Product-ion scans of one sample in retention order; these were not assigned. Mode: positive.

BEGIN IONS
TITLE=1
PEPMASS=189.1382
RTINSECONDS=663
101.955 10
104.055 12
108.901 8
117.937 12
118.942 9
134.063 16
134.094 5
134.935 8
145.052 15
146.998 14
147.080 12
149.121 28
163.945 19
164.946 15
181.107 17
189.137 100
END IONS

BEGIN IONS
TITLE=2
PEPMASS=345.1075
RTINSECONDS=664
106.034 9
139.987 12
151.148 9
156.138 51
156.993 9
159.914 15
164.915 11
183.049 8
196.938 12
198.974 12
239.974 10
243.094 16
250.249 11
264.960 7
269.238 10
271.194 11
286.310 8
303.740 10
304.236 11
343.202 9
343.287 10
345.105 100
END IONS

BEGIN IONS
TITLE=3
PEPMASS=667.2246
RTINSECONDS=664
100.078 5
135.003 6
156.138 22
157.139 5
210.945 6
237.934 5
249.174 4
275.957 5
345.106 100
346.109 36
347.106 14
350.296 6
360.247 4
365.110 5
373.936 4
383.904 5
455.891 5
473.891 4
493.977 5
549.933 4
601.849 4
603.222 6
END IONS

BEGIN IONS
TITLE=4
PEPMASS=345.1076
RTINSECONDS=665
127.886 5
132.987 4
133.067 6
141.058 4
149.093 7
156.137 35
163.075 5
198.082 5
206.929 3
216.069 7
246.095 6
259.854 6
264.271 6
275.240 5
279.915 6
304.177 3
307.316 3
339.130 5
341.248 3
342.967 3
343.236 5
345.106 100
END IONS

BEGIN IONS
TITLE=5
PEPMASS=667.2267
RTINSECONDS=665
100.068 3
156.136 21
157.140 3
189.974 3
223.150 3
250.177 3
291.052 4
328.224 3
345.106 100
346.106 25
347.105 17
347.207 3
347.871 3
347.931 3
348.105 4
348.297 3
472.969 3
551.787 3
573.831 3
594.305 3
599.786 4
648.503 3
END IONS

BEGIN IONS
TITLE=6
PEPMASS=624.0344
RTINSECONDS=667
289.943 3
291.939 2
311.946 3
331.957 5
349.971 3
351.958 3
353.959 3
393.971 7
413.975 6
415.972 6
455.988 5
475.995 6
477.998 5
478.985 2
540.004 10
558.015 7
622.029 100
624.025 5
END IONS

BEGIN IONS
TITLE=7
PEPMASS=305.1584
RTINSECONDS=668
91.053 13
121.101 14
131.086 13
133.102 13
147.082 11
149.129 12
159.117 11
161.135 11
167.105 29
174.005 12
177.173 13
177.939 12
185.133 10
201.120 13
201.167 11
209.154 17
214.154 11
263.107 12
271.233 13
281.162 13
303.234 17
305.156 100
END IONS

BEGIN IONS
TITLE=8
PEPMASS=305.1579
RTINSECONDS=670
125.095 9
129.075 13
147.114 10
161.124 9
171.114 15
203.176 9
209.154 11
229.199 9
231.146 11
244.185 12
257.217 11
259.911 9
262.933 8
263.156 14
269.219 14
271.236 11
285.255 13
287.221 9
289.827 16
301.178 11
303.233 9
305.155 100
END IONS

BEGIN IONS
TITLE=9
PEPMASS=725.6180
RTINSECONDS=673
184.079 8
226.948 7
302.984 6
344.893 5
350.888 5
374.300 100
375.310 29
376.308 5
377.087 6
385.192 7
388.864 7
389.198 5
400.894 5
409.161 5
468.831 5
470.984 5
641.290 8
658.832 5
666.481 6
681.448 6
723.500 8
723.540 9
END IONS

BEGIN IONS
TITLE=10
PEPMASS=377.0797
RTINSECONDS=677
95.091 10
153.026 6
156.888 6
167.997 6
184.955 8
208.909 8
210.971 5
265.083 6
274.907 7
299.874 6
305.884 8
313.203 5
315.856 7
323.950 7
340.825 5
342.959 4
370.422 4
374.298 10
375.203 5
375.250 6
375.308 39
377.078 100
END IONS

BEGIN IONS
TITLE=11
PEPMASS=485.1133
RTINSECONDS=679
171.000 9
173.127 10
204.956 13
212.167 12
216.924 15
232.923 11
248.925 9
275.270 9
278.260 12
285.030 10
286.022 14
305.164 11
313.871 12
332.935 9
343.866 13
383.151 11
402.809 12
403.169 11
421.266 12
429.904 11
454.498 14
485.112 100
END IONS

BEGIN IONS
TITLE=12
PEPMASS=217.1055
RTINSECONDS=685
94.905 7
113.964 6
135.046 8
160.894 6
163.895 5
174.994 9
176.028 8
177.844 4
181.021 10
194.907 5
199.137 8
213.063 8
215.087 8
217.104 100
END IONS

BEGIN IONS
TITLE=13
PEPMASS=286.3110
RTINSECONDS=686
93.077 7
105.069 6
116.058 5
176.117 7
183.119 4
188.124 7
188.914 7
189.165 6
213.159 6
217.123 5
223.950 5
225.164 5
229.161 7
240.162 6
245.072 4
269.221 6
280.772 4
284.039 6
284.210 5
284.304 4
286.309 100
END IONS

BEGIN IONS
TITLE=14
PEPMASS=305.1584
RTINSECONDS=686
107.079 10
119.086 11
127.037 12
129.069 12
135.121 15
143.859 10
149.061 12
152.937 12
171.039 14
179.109 12
201.122 12
202.918 9
207.138 11
210.968 12
218.169 10
219.137 10
238.942 10
246.989 13
263.088 11
285.218 11
303.306 11
305.154 100
END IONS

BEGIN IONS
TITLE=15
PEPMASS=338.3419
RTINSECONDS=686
116.052 20
117.054 10
132.985 7
135.003 7
135.121 11
172.115 100
173.121 9
174.107 13
185.971 9
234.136 8
240.301 12
270.199 8
277.175 8
287.225 11
294.133 8
295.839 7
297.179 7
298.917 8
313.198 9
316.171 7
321.155 8
338.342 23
END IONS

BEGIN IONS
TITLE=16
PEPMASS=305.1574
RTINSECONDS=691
116.041 12
135.014 12
145.100 8
167.997 10
194.938 12
220.876 13
221.879 12
229.148 5
242.973 13
265.103 11
285.218 9
287.228 14
303.231 11
305.156 100
END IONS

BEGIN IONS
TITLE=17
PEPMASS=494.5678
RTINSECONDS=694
200.949 9
226.942 7
235.191 8
270.238 7
270.306 9
329.703 11
341.696 8
357.886 7
373.189 8
391.021 10
391.080 7
394.239 8
426.918 10
450.809 7
451.803 11
454.294 8
455.194 7
470.854 12
478.198 7
480.342 12
492.465 7
494.563 100
END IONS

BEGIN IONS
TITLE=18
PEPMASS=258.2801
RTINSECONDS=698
105.071 13
142.048 45
144.064 23
145.916 14
147.080 31
148.049 27
156.895 31
187.172 37
198.045 27
218.151 41
230.956 42
235.945 31
240.263 29
241.168 25
247.123 40
256.262 35
258.277 100
END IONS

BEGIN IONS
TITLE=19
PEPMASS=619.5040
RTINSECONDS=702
135.000 21
229.926 27
269.940 35
289.943 30
290.927 40
311.946 22
331.954 25
349.967 35
351.966 28
373.959 26
391.971 22
393.964 51
413.971 52
415.979 30
455.987 75
457.975 20
475.997 60
477.991 72
540.009 100
558.024 77
617.177 22
619.501 59
END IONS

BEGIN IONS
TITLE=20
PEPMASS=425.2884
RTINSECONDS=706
133.017 5
162.948 6
175.123 8
180.952 5
184.071 7
197.123 8
217.106 5
244.225 5
246.982 6
268.154 8
313.170 5
334.083 5
339.217 6
343.187 5
367.281 5
382.248 5
395.762 9
401.221 6
404.033 7
421.242 8
423.274 5
425.286 100
END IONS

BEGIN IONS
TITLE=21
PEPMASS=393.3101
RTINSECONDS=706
129.986 9
135.007 13
140.145 10
177.162 10
188.881 11
226.214 29
227.214 12
228.907 13
236.172 10
242.970 13
277.092 9
282.272 18
309.210 10
312.209 10
329.993 10
345.200 13
347.170 12
351.239 9
374.244 10
381.268 15
391.299 10
393.307 100
END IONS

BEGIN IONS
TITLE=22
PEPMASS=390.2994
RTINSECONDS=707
135.005 14
178.931 12
182.008 17
191.136 12
222.063 17
226.215 100
232.070 12
247.023 21
249.224 15
282.281 16
287.026 12
290.889 12
305.244 11
324.879 13
343.194 27
348.294 12
349.246 13
368.231 16
370.955 16
371.293 12
371.753 12
390.298 20
END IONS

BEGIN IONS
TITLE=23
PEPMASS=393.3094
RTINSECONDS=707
98.984 11
106.950 10
143.089 8
194.957 8
199.182 8
220.985 12
224.952 8
226.213 24
227.215 10
240.072 8
251.169 8
264.261 8
266.170 11
282.281 20
294.864 9
317.201 10
334.269 9
336.901 12
350.881 9
374.317 10
391.315 8
393.308 100
END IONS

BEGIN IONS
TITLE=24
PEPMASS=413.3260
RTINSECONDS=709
123.115 15
142.939 8
226.951 7
240.998 9
241.202 16
257.134 10
260.885 7
269.234 8
281.900 12
298.883 9
300.198 8
301.140 7
322.197 6
326.020 8
357.153 10
371.201 17
371.774 12
372.121 26
372.271 11
392.215 10
410.370 8
413.322 100
END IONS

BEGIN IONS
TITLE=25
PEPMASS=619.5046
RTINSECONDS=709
186.964 20
190.979 18
247.929 16
268.931 24
289.943 32
290.923 39
331.953 26
348.948 18
351.966 24
352.951 24
393.968 48
411.985 16
413.970 28
437.010 16
455.985 49
475.997 48
477.989 49
540.006 100
541.005 16
558.015 30
617.486 20
619.503 58
END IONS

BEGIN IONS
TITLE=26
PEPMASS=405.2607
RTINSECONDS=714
88.954 5
116.049 5
150.132 5
172.115 11
173.111 6
173.130 6
174.111 8
184.073 6
260.117 7
265.259 7
266.260 6
291.194 6
307.162 6
307.274 5
337.273 100
337.318 5
337.837 5
338.276 34
339.275 6
372.244 6
387.233 6
403.227 11
END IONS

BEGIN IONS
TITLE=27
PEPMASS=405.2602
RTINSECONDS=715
88.952 6
102.958 6
116.052 6
120.083 6
151.146 9
152.151 7
172.114 23
177.107 7
184.069 17
185.006 6
247.117 6
265.256 9
266.261 6
311.113 6
337.271 100
338.273 24
339.279 10
354.255 6
363.253 7
373.771 6
387.263 7
405.263 7
END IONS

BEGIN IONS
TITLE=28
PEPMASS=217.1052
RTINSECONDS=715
107.086 5
109.101 4
135.113 4
136.122 5
140.084 5
151.092 7
156.096 5
158.096 11
163.151 5
165.100 10
167.105 5
168.116 16
174.113 5
177.121 19
186.126 44
191.940 7
192.187 5
195.133 27
198.180 4
207.198 5
208.153 5
217.105 100
END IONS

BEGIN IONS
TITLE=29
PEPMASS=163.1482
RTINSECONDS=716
91.051 9
104.053 11
105.056 9
107.077 8
108.081 11
119.062 8
120.080 20
121.092 9
122.092 10
132.089 10
134.098 48
135.103 100
136.110 15
139.068 9
145.074 29
146.084 27
147.085 19
148.112 9
149.118 41
149.153 9
150.125 12
161.107 19
END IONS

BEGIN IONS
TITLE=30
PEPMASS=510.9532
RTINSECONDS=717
194.183 6
213.017 7
257.105 6
310.316 10
311.298 14
328.319 15
347.295 62
347.794 23
348.805 6
349.292 11
349.788 6
353.230 7
354.267 17
356.298 21
356.808 13
357.300 12
366.266 19
367.274 13
382.225 6
384.275 16
491.927 8
510.951 100
END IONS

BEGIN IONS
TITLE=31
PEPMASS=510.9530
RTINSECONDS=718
166.155 12
173.017 12
202.150 13
243.033 11
314.147 11
328.320 36
347.295 46
347.794 36
348.296 11
353.405 11
354.274 11
357.322 11
357.717 11
366.266 23
367.811 11
372.275 15
382.338 12
384.277 38
385.275 11
508.430 14
508.574 15
510.950 100
END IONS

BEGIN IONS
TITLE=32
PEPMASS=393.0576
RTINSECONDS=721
116.052 40
144.107 11
172.115 85
172.897 8
173.120 29
174.113 7
181.078 10
185.076 7
188.968 16
189.968 10
204.088 13
204.150 8
257.131 9
264.185 8
349.198 9
350.308 45
351.306 24
372.260 6
373.978 7
391.175 9
391.317 8
393.055 100
END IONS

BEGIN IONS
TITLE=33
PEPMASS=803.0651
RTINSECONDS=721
116.053 30
172.115 88
173.117 11
174.109 4
184.075 4
286.032 5
422.869 2
432.995 100
433.999 23
434.992 53
435.994 17
436.994 3
471.104 29
472.108 5
473.102 13
474.104 5
639.075 3
END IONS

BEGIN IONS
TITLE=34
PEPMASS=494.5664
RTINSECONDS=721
177.019 9
178.048 7
242.278 11
243.299 7
246.173 7
257.239 7
271.322 7
295.883 8
297.800 8
324.291 12
327.798 7
330.890 7
341.924 8
350.050 8
350.307 8
351.295 7
357.921 9
388.911 7
490.409 10
491.062 8
492.324 9
494.564 100
END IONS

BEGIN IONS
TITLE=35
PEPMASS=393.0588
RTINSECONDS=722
116.053 21
117.058 2
118.049 2
128.142 3
129.143 3
150.122 3
172.115 100
173.118 11
174.108 5
184.073 3
188.967 4
204.087 17
206.092 3
206.981 3
309.994 3
340.002 3
350.307 3
351.293 2
356.243 2
369.007 3
390.160 2
393.055 68
END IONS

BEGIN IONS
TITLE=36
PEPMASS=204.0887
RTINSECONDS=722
97.969 12
128.144 27
129.148 13
130.069 16
132.964 11
134.100 13
148.021 22
148.111 15
149.046 12
150.027 17
162.045 11
163.045 12
172.115 12
174.076 7
188.143 12
204.087 100
END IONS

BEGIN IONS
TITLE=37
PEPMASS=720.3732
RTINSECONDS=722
116.053 13
117.057 3
118.047 2
172.115 36
173.117 7
174.110 2
188.966 2
204.086 7
350.302 29
351.307 4
393.055 100
394.058 17
395.052 16
END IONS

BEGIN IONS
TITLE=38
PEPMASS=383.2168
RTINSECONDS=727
116.052 8
149.129 9
150.037 5
153.127 7
156.136 7
172.116 99
172.173 6
173.119 14
173.187 4
174.106 7
284.294 5
317.875 6
321.212 9
343.203 6
361.200 6
361.930 5
364.760 7
381.198 6
381.315 5
383.216 100
END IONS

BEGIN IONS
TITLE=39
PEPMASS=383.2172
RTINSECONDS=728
59.084 5
97.067 6
116.052 34
117.055 4
118.048 5
118.914 5
140.985 5
150.139 5
151.055 5
156.137 4
172.115 75
173.118 24
174.113 7
194.158 5
196.171 5
237.179 5
250.892 4
313.205 5
317.989 5
339.232 5
369.030 7
383.217 100
END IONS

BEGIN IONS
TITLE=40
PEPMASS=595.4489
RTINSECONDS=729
256.885 14
309.216 100
313.269 20
314.072 11
318.177 15
325.370 18
327.223 17
327.261 12
328.231 11
330.246 11
335.223 14
350.251 12
393.043 15
394.880 11
463.310 11
469.831 13
552.779 11
575.472 14
577.510 16
593.531 26
593.572 13
595.443 11
END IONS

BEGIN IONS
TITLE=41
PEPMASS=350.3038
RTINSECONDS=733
128.951 78
184.070 91
185.887 47
224.928 42
282.900 59
288.856 67
297.896 83
309.216 81
310.755 97
313.300 75
323.123 89
327.229 73
329.250 100
333.298 72
END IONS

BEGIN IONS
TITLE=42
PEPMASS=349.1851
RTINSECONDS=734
158.899 8
159.011 8
213.017 7
223.795 7
249.183 6
264.264 8
281.900 7
290.261 8
291.127 9
291.232 4
308.175 7
308.217 7
309.220 8
310.218 11
310.807 7
311.234 13
333.298 10
347.288 4
349.183 100
END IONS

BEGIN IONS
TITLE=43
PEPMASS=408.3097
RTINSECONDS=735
108.042 7
122.056 15
164.103 13
165.109 6
178.120 11
184.073 13
185.076 8
210.009 5
220.166 9
221.174 55
222.178 11
236.162 19
237.168 6
248.158 12
250.177 100
251.184 12
264.267 7
266.172 24
362.305 9
363.315 8
398.334 8
406.288 17
END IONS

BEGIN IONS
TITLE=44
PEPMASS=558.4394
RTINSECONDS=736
158.959 8
173.077 41
185.047 9
196.109 9
197.117 8
212.152 9
218.925 9
226.181 9
226.951 8
239.111 8
255.869 7
256.262 100
256.316 11
257.264 24
300.002 9
309.182 11
313.205 11
323.091 11
423.847 9
449.243 8
541.300 8
558.432 81
END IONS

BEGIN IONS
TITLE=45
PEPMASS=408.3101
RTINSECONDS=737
110.980 4
150.090 5
164.104 7
178.120 10
184.072 4
192.133 4
206.153 8
220.166 8
221.175 54
222.181 12
236.162 23
248.161 5
249.166 8
250.178 100
251.181 12
264.265 4
266.172 31
267.174 8
362.301 10
363.304 4
399.334 6
406.292 22
END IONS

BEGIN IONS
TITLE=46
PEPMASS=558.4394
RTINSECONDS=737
173.076 63
175.081 8
196.118 9
210.085 8
222.182 8
256.263 73
257.264 34
258.889 8
288.914 8
299.254 7
304.181 7
328.137 7
364.282 7
377.760 8
408.319 11
424.833 8
502.220 8
528.019 7
533.347 7
540.250 7
556.843 10
558.437 100
END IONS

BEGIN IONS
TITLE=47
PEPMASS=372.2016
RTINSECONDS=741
96.081 7
110.099 5
115.084 16
116.093 5
133.095 9
138.126 7
139.134 41
140.144 10
160.109 5
181.155 5
190.163 5
195.105 5
196.115 5
200.083 9
204.089 6
243.069 12
244.076 5
260.075 10
262.077 6
369.344 6
370.352 18
372.199 100
END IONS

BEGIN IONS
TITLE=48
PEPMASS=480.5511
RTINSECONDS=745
116.052 17
118.052 10
140.143 9
172.114 16
184.082 9
193.144 9
217.103 12
267.018 9
271.224 11
285.025 9
285.063 10
287.028 12
310.875 10
407.179 9
435.269 9
439.133 100
440.134 19
441.130 85
442.133 32
446.308 10
460.445 10
480.546 80
END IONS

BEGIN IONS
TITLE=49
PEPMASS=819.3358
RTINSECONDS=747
116.052 7
140.142 15
172.115 38
173.119 16
178.128 7
184.072 79
185.076 13
294.895 7
401.102 7
439.131 72
440.132 33
441.130 100
442.131 29
443.132 14
490.837 7
588.212 7
684.824 7
814.688 10
815.693 14
816.699 13
817.593 13
817.685 10
END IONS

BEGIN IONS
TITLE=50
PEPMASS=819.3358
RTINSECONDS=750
172.113 13
173.120 8
184.074 47
185.077 8
267.265 5
326.081 4
368.720 5
378.185 6
383.865 4
384.053 6
404.933 5
439.132 45
440.134 40
441.128 100
442.133 19
443.130 15
444.115 5
492.222 5
815.546 5
815.688 10
817.336 5
817.682 7
END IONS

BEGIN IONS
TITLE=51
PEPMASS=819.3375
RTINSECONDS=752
116.052 16
118.050 5
172.115 37
173.117 5
184.073 37
185.078 6
204.087 4
287.031 3
382.065 3
383.056 3
384.057 4
439.131 58
440.133 36
441.129 100
442.131 18
443.127 4
444.130 4
445.124 4
473.098 4
815.696 4
816.699 6
817.699 4
END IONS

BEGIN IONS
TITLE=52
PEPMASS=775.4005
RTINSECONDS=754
116.052 18
172.115 64
173.118 8
174.110 3
399.193 100
400.194 22
401.191 14
402.194 2
END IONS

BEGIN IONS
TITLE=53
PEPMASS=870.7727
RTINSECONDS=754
158.964 4
172.116 10
174.113 4
212.109 4
227.950 5
279.257 4
328.894 4
401.197 4
408.308 4
491.267 5
492.214 4
494.564 100
494.693 4
494.747 3
495.348 6
495.384 4
495.565 68
496.568 9
497.352 5
557.468 4
808.644 4
867.571 4
END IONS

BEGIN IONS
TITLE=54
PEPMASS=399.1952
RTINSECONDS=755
116.053 30
118.049 3
125.004 3
135.003 3
156.029 4
156.139 3
166.062 2
169.989 3
172.115 100
173.117 13
174.111 3
175.106 3
184.073 12
221.032 3
233.181 3
285.806 3
329.216 3
335.278 3
383.471 3
396.380 3
397.249 3
399.194 19
END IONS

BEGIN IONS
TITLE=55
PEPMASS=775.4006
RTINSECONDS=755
116.053 18
130.068 4
135.003 4
172.115 68
173.120 12
174.109 7
178.136 4
184.072 6
320.225 4
399.127 4
399.193 100
400.193 28
401.186 9
402.197 5
430.887 4
494.563 7
632.616 4
771.491 4
772.583 4
772.620 5
773.551 5
773.585 4
END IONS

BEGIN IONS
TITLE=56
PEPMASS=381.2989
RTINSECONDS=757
95.023 5
109.103 9
173.122 8
174.105 8
175.031 5
184.074 6
240.236 8
243.209 6
292.296 7
295.195 6
306.277 4
317.244 6
322.276 4
331.226 5
338.298 5
339.181 7
379.270 7
381.297 100
END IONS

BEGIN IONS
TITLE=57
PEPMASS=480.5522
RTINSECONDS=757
107.967 13
116.050 28
140.145 15
162.136 13
170.100 13
172.114 65
204.093 14
240.267 15
256.299 12
257.109 13
275.263 14
284.018 13
285.029 14
415.182 14
436.021 12
439.052 13
439.131 84
440.135 52
441.133 83
443.135 12
478.436 33
480.553 100
END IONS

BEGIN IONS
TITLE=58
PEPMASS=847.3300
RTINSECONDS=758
116.055 4
128.143 9
156.137 13
157.140 3
172.115 33
173.118 5
184.075 3
286.032 5
288.031 5
352.106 12
353.107 5
354.105 7
395.159 4
397.155 4
415.191 4
455.127 100
456.129 21
457.125 45
458.127 8
471.102 5
473.105 5
847.324 8
END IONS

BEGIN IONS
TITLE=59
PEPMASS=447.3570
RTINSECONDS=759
129.073 3
130.031 3
166.086 2
184.076 3
223.082 2
243.935 3
280.115 2
282.281 5
283.285 2
284.284 2
301.110 2
318.174 2
342.182 2
381.295 3
407.308 2
415.230 2
426.306 2
430.074 2
443.416 2
444.977 2
445.317 2
447.355 100
END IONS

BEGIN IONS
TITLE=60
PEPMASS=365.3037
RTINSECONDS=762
147.114 5
158.969 9
159.127 5
175.134 7
184.074 10
184.887 7
207.138 8
209.122 6
219.212 7
226.954 7
229.841 6
252.872 4
257.077 6
263.227 4
311.271 6
349.220 5
349.253 5
351.183 5
363.113 5
363.200 5
363.261 6
365.302 100
END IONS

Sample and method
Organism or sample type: Streptococcus mitis
MS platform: maXis
Sample: material: biofilm extract
Dataset: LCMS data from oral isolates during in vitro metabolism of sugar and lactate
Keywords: oral bacteria
